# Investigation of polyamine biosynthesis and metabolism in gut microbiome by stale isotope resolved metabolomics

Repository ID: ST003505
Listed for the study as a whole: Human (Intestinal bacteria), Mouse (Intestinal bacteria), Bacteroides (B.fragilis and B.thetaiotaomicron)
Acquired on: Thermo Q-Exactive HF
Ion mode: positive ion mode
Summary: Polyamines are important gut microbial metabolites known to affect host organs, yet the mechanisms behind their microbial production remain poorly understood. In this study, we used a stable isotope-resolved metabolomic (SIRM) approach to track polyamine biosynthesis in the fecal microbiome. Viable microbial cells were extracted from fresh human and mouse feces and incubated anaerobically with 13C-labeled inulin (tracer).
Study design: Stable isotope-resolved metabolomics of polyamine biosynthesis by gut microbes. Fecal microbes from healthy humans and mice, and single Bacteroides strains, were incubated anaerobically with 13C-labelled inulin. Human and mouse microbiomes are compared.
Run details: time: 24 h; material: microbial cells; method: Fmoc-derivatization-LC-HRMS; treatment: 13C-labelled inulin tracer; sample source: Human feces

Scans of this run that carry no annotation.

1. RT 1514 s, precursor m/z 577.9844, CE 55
59.222 (724), 67.776 (898), 90.272 (999), 140.722 (931), 160.128 (923)

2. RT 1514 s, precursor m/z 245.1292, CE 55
73.942 (684), 86.069 (867), 90.994 (999), 242.742 (824)

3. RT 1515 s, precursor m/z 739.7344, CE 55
76.039 (792), 183.023 (917), 228.874 (896), 309.156 (862), 324.835 (766), 373.190 (999), 510.816 (807), 560.297 (967)

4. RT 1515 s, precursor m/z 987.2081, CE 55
75.926 (731), 263.715 (805), 448.441 (832), 516.103 (831), 646.439 (999), 716.404 (737), 769.094 (784)

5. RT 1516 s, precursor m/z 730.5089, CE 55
124.971 (898), 132.896 (726), 137.866 (650), 154.966 (759), 173.851 (795), 174.174 (922), 229.181 (841), 269.785 (999), 342.765 (824), 527.950 (869), 728.206 (957)

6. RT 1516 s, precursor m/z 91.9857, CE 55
51.771 (946), 54.839 (890), 61.044 (932), 62.609 (973), 64.643 (814), 73.239 (999), 73.713 (911)

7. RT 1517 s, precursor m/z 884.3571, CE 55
95.561 (783), 184.951 (999), 388.047 (897)

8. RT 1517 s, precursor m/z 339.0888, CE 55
53.072 (855), 112.844 (999), 118.012 (890), 239.162 (915)

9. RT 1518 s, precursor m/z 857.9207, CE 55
70.939 (684), 100.134 (790), 145.982 (973), 153.137 (815), 196.855 (800), 273.036 (923), 408.805 (888), 682.730 (999), 709.956 (948)

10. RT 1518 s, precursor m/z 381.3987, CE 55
56.993 (902), 89.995 (958), 96.033 (893), 144.879 (938), 187.864 (999)

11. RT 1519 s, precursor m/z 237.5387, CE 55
51.567 (921), 51.607 (799), 53.693 (737), 60.162 (714), 73.170 (815), 142.819 (999), 178.807 (891)

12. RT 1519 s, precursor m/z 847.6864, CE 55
97.674 (734), 101.478 (752), 180.399 (778), 259.475 (868), 288.905 (737), 627.476 (999)
